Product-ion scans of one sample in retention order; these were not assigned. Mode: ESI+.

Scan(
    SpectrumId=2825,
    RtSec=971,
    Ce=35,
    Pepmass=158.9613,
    m_z=np.array([97.0442, 101.0523, 107.0555, 115.0953, 117.0216, 118.0902, 129.0487]),
    rel_int=np.array([999, 28, 171, 175, 560, 81, 74])
)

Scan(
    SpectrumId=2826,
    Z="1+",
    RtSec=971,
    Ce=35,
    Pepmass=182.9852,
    m_z=np.array([139.0110, 141.9852, 165.1597]),
    rel_int=np.array([37, 999, 14])
)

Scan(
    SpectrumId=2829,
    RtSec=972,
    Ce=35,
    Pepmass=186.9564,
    m_z=np.array([97.0655, 115.0261, 125.0014, 129.0346, 136.0790, 141.0244, 141.9362, 143.0149, 145.9896, 163.9632]),
    rel_int=np.array([165, 309, 243, 87, 17, 10, 14, 225, 999, 95])
)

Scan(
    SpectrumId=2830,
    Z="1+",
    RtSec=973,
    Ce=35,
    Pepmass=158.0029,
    m_z=np.array([107.0394, 114.0801, 117.0356]),
    rel_int=np.array([290, 13, 999])
)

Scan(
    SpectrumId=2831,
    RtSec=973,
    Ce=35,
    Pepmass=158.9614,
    m_z=np.array([97.0387, 101.0541, 107.0799, 115.0145, 117.0372, 118.0265, 129.0646]),
    rel_int=np.array([999, 28, 155, 161, 540, 85, 65])
)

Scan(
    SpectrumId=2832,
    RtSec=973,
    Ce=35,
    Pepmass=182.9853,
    m_z=np.array([139.0346, 141.9933, 159.9766, 165.0743]),
    rel_int=np.array([46, 999, 15, 12])
)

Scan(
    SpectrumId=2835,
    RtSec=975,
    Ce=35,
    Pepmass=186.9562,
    m_z=np.array([97.0474, 115.0051, 125.0219, 128.9760, 136.0477, 140.9972, 142.0887, 143.0021, 145.9849, 163.9590]),
    rel_int=np.array([172, 313, 254, 103, 19, 13, 20, 220, 999, 88])
)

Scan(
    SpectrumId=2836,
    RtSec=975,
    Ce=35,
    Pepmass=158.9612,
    m_z=np.array([97.0277, 101.0235, 107.0638, 115.0640, 117.0181, 118.0570, 128.9948]),
    rel_int=np.array([999, 29, 104, 182, 326, 81, 61])
)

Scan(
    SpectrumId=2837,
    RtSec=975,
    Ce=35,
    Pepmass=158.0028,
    m_z=np.array([107.0053, 114.1111, 117.0307]),
    rel_int=np.array([304, 15, 999])
)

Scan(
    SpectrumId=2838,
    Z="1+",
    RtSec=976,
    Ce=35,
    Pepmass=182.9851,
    m_z=np.array([123.1515, 139.1026, 141.9941, 159.8124, 165.1229]),
    rel_int=np.array([10, 38, 999, 18, 15])
)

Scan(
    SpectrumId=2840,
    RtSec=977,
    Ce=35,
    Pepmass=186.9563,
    m_z=np.array([97.0692, 115.0301, 116.0329, 124.9753, 126.0667, 129.1106, 136.0851, 141.0659, 142.1228, 143.0222, 144.0566, 145.9658, 147.0144, 163.8963, 169.0891]),
    rel_int=np.array([165, 282, 14, 217, 13, 85, 16, 19, 59, 185, 14, 999, 44, 84, 10])
)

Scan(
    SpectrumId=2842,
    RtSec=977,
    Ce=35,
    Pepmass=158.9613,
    m_z=np.array([97.0029, 101.0514, 107.0591, 115.0919, 117.0329, 118.0822, 129.0611]),
    rel_int=np.array([999, 32, 111, 169, 342, 76, 78])
)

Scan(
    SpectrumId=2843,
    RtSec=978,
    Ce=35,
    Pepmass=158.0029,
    m_z=np.array([107.0464, 114.0508, 117.0386]),
    rel_int=np.array([291, 11, 999])
)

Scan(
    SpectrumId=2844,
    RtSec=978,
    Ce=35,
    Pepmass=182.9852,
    m_z=np.array([139.0979, 142.0609, 165.2136]),
    rel_int=np.array([40, 999, 11])
)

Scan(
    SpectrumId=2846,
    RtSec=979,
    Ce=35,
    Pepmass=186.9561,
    m_z=np.array([97.0832, 115.0526, 116.1088, 125.0183, 126.0507, 129.0725, 135.9633, 141.0434, 142.1884, 143.0164, 144.0107, 145.9349, 146.9784, 163.9323, 169.0822]),
    rel_int=np.array([176, 273, 13, 214, 13, 86, 15, 17, 56, 187, 17, 999, 37, 89, 15])
)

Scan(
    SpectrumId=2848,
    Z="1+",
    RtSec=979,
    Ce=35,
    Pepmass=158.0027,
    m_z=np.array([107.0360, 114.0751, 116.9984]),
    rel_int=np.array([292, 14, 999])
)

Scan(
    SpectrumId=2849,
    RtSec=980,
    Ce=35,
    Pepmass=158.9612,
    m_z=np.array([97.0761, 100.9876, 107.0476, 115.0356, 117.0744, 118.0021, 129.0110]),
    rel_int=np.array([999, 26, 156, 176, 581, 85, 79])
)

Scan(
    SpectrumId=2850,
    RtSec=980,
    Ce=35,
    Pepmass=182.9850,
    m_z=np.array([123.1136, 138.9850, 141.9889, 159.8309, 165.0933]),
    rel_int=np.array([12, 56, 999, 23, 11])
)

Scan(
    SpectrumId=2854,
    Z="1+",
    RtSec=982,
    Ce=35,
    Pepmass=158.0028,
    m_z=np.array([107.0489, 114.1215, 117.0211]),
    rel_int=np.array([283, 15, 999])
)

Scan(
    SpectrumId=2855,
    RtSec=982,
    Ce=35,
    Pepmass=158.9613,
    m_z=np.array([97.0678, 101.0692, 107.0614, 115.0135, 117.0429, 118.1055, 129.0530]),
    rel_int=np.array([999, 24, 119, 178, 410, 78, 71])
)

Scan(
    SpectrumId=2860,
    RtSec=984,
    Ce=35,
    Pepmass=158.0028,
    m_z=np.array([107.0990, 114.1338, 117.0449]),
    rel_int=np.array([304, 18, 999])
)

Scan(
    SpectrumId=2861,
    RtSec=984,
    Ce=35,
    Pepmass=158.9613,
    m_z=np.array([97.0625, 101.0248, 107.0009, 117.0516, 118.1071, 128.9870]),
    rel_int=np.array([999, 29, 139, 493, 77, 72])
)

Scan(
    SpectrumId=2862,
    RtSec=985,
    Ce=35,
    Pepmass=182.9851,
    m_z=np.array([139.0342, 142.0019, 159.8407, 165.0952]),
    rel_int=np.array([33, 999, 18, 10])
)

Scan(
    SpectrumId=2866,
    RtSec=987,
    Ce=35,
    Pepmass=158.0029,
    m_z=np.array([107.0608, 114.0584, 117.0084]),
    rel_int=np.array([320, 19, 999])
)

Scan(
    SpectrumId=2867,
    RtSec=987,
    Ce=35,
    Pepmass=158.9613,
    m_z=np.array([97.0626, 101.1207, 107.1282, 115.0282, 117.0178, 118.0924, 129.0246]),
    rel_int=np.array([999, 32, 60, 186, 225, 80, 80])
)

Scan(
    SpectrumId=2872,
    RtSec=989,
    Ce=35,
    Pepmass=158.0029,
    m_z=np.array([107.0757, 114.1009, 117.0531]),
    rel_int=np.array([306, 14, 999])
)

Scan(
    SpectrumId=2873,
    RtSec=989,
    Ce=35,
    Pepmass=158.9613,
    m_z=np.array([97.0444, 101.0697, 107.0440, 115.0047, 117.0280, 118.0098, 128.9833]),
    rel_int=np.array([999, 28, 150, 170, 490, 87, 75])
)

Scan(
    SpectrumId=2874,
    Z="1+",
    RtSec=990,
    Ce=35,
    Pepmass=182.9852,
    m_z=np.array([139.1172, 141.9993, 165.1577]),
    rel_int=np.array([42, 999, 16])
)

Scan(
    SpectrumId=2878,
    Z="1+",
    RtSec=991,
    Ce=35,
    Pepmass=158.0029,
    m_z=np.array([107.0416, 114.1077, 117.0179]),
    rel_int=np.array([287, 12, 999])
)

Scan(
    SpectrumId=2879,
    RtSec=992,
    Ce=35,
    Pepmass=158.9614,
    m_z=np.array([97.0381, 101.0010, 107.0669, 115.0919, 117.0698, 118.0139, 129.0755]),
    rel_int=np.array([999, 31, 121, 171, 431, 77, 78])
)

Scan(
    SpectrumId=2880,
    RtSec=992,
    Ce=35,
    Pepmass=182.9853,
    m_z=np.array([139.0302, 142.0112, 159.8591, 165.1477]),
    rel_int=np.array([47, 999, 20, 15])
)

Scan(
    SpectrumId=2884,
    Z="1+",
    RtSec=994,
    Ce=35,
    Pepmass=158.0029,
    m_z=np.array([107.0653, 114.0625, 117.0587]),
    rel_int=np.array([313, 17, 999])
)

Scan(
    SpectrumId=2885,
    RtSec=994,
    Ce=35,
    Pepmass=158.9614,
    m_z=np.array([97.0741, 101.0532, 107.0367, 114.9578, 117.0503, 118.0184, 129.0753]),
    rel_int=np.array([999, 31, 144, 185, 466, 93, 71])
)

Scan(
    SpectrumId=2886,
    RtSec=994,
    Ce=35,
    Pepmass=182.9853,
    m_z=np.array([139.1476, 142.0383, 159.9700]),
    rel_int=np.array([39, 999, 15])
)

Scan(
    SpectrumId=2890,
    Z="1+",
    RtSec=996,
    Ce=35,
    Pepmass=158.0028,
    m_z=np.array([107.0582, 114.0894, 117.0172]),
    rel_int=np.array([271, 11, 999])
)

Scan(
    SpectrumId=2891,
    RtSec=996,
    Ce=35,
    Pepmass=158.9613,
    m_z=np.array([97.0311, 101.0164, 107.0628, 114.9597, 117.0596, 118.0490, 128.9366]),
    rel_int=np.array([999, 32, 98, 193, 348, 81, 68])
)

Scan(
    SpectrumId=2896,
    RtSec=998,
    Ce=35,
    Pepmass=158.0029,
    m_z=np.array([107.1242, 114.1396, 117.0132]),
    rel_int=np.array([277, 11, 999])
)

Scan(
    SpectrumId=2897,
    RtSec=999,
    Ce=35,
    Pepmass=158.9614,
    m_z=np.array([97.0745, 100.9889, 107.0856, 114.9801, 117.0568, 118.0306, 129.0715]),
    rel_int=np.array([999, 30, 115, 198, 417, 70, 60])
)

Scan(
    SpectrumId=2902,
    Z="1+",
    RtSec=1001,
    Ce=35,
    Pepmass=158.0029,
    m_z=np.array([107.0748, 114.0868, 117.0110]),
    rel_int=np.array([301, 14, 999])
)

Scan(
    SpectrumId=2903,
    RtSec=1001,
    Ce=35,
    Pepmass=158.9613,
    m_z=np.array([97.0334, 101.0949, 107.0344, 114.9643, 117.0142, 118.1216, 128.9639]),
    rel_int=np.array([999, 28, 111, 186, 399, 86, 72])
)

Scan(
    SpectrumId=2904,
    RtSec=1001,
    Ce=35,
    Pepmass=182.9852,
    m_z=np.array([138.1650, 139.0451, 142.0184, 165.1835]),
    rel_int=np.array([11, 40, 999, 14])
)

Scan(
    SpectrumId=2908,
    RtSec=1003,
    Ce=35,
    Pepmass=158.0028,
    m_z=np.array([107.0666, 114.1273, 117.0657]),
    rel_int=np.array([284, 11, 999])
)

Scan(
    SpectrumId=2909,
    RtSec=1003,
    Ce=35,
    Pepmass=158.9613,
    m_z=np.array([97.0286, 101.0545, 107.0401, 115.0101, 117.0286, 118.0996, 129.0316]),
    rel_int=np.array([999, 30, 159, 166, 545, 79, 71])
)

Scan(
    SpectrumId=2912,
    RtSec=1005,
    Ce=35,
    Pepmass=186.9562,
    m_z=np.array([97.0908, 115.0461, 116.0791, 125.0189, 129.0488, 135.9867, 141.1466, 142.1235, 143.0167, 144.0566, 145.9785, 147.0780, 163.9513, 169.1983]),
    rel_int=np.array([168, 263, 15, 224, 77, 15, 12, 48, 183, 19, 999, 37, 88, 11])
)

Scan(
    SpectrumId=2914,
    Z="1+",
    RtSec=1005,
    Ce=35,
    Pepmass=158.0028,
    m_z=np.array([107.0287, 114.0070, 117.0137]),
    rel_int=np.array([277, 13, 999])
)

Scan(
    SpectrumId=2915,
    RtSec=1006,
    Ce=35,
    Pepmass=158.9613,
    m_z=np.array([97.0504, 101.0458, 107.0806, 115.1228, 117.0360, 118.0194, 128.9865]),
    rel_int=np.array([999, 31, 95, 170, 325, 82, 79])
)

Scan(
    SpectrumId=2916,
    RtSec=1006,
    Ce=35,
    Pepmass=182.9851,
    m_z=np.array([139.0781, 141.9949, 165.1120]),
    rel_int=np.array([50, 999, 14])
)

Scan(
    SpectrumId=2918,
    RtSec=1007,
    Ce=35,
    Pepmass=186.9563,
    m_z=np.array([97.0529, 98.1353, 115.0481, 116.0128, 125.0037, 126.1032, 129.0166, 136.0634, 141.0471, 142.1017, 143.0002, 144.0802, 145.9872, 146.9904, 155.8714, 163.8899, 169.1402]),
    rel_int=np.array([201, 11, 295, 12, 246, 18, 80, 14, 16, 45, 186, 16, 999, 42, 10, 84, 13])
)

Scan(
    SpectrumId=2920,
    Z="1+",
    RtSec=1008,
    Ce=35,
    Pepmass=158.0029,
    m_z=np.array([107.0295, 114.0918, 116.9917]),
    rel_int=np.array([304, 10, 999])
)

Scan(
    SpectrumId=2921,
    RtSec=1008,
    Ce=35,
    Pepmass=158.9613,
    m_z=np.array([97.0607, 107.0749, 114.9649, 117.0373, 118.0000, 128.9838]),
    rel_int=np.array([999, 176, 189, 599, 88, 75])
)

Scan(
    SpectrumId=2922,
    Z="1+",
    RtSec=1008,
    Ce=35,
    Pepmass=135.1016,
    m_z=np.array([89.1247, 117.1355]),
    rel_int=np.array([999, 544])
)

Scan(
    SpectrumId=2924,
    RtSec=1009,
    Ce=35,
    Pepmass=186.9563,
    m_z=np.array([97.0856, 115.0217, 116.0281, 125.0080, 126.1271, 129.0320, 136.0570, 141.0621, 142.1261, 143.0185, 144.0505, 146.0111, 146.9941, 163.9429, 169.0290]),
    rel_int=np.array([168, 291, 13, 243, 13, 85, 16, 18, 42, 180, 17, 999, 41, 84, 16])
)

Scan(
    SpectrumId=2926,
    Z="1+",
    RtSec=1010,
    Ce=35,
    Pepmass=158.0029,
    m_z=np.array([107.0087, 114.1572, 117.0401]),
    rel_int=np.array([296, 14, 999])
)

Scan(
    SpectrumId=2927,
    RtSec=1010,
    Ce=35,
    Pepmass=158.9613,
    m_z=np.array([97.0344, 101.0469, 107.0219, 115.0310, 117.0347, 118.0447, 129.0800]),
    rel_int=np.array([999, 33, 58, 177, 216, 77, 69])
)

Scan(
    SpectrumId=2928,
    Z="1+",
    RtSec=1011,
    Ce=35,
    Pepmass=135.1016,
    m_z=np.array([114.0389, 117.1022, 119.0452]),
    rel_int=np.array([20, 999, 14])
)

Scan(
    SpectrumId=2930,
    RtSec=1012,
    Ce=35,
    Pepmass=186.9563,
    m_z=np.array([97.0745, 115.0079, 116.1131, 125.0123, 126.0479, 128.9978, 136.0368, 141.1205, 142.0740, 143.0281, 144.0507, 145.9760, 147.0531, 163.9102, 169.1742]),
    rel_int=np.array([178, 281, 13, 248, 14, 91, 16, 15, 41, 201, 16, 999, 36, 92, 11])
)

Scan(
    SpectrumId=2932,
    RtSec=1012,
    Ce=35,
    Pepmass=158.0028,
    m_z=np.array([107.0664, 114.0461, 117.0221]),
    rel_int=np.array([289, 14, 999])
)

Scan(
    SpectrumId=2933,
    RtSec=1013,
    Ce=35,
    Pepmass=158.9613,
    m_z=np.array([97.0528, 101.0322, 107.0626, 114.1285, 115.0438, 117.0355, 118.0491, 128.9789]),
    rel_int=np.array([999, 25, 156, 13, 183, 558, 89, 70])
)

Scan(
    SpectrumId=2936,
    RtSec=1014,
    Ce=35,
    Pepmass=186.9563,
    m_z=np.array([97.0738, 115.0069, 116.0880, 124.9902, 126.0546, 129.0237, 135.9238, 141.1387, 142.0056, 142.9996, 144.0764, 145.9731, 147.0849, 163.9053, 169.1036]),
    rel_int=np.array([181, 286, 12, 248, 14, 80, 14, 17, 39, 199, 17, 999, 39, 88, 14])
)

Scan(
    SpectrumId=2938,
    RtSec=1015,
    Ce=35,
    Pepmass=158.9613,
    m_z=np.array([97.0829, 101.0516, 107.0560, 114.9723, 117.0567, 118.0593, 129.0078]),
    rel_int=np.array([999, 25, 132, 176, 444, 76, 67])
)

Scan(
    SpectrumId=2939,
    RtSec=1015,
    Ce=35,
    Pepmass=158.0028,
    m_z=np.array([107.0416, 114.0310, 117.0462]),
    rel_int=np.array([293, 14, 999])
)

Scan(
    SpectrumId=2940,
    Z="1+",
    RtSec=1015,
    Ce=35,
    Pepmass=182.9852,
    m_z=np.array([139.0194, 141.9943, 159.8236, 165.1369]),
    rel_int=np.array([43, 999, 15, 15])
)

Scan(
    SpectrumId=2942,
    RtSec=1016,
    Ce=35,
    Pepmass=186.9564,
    m_z=np.array([97.0563, 115.0165, 116.1083, 124.9834, 126.0129, 129.0119, 136.0112, 141.1356, 142.1745, 143.0372, 144.1176, 145.9649, 147.0799, 163.8815]),
    rel_int=np.array([187, 274, 13, 235, 16, 91, 18, 17, 52, 176, 17, 999, 47, 90])
)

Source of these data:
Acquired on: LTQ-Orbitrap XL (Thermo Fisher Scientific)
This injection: a blank or control run
Project: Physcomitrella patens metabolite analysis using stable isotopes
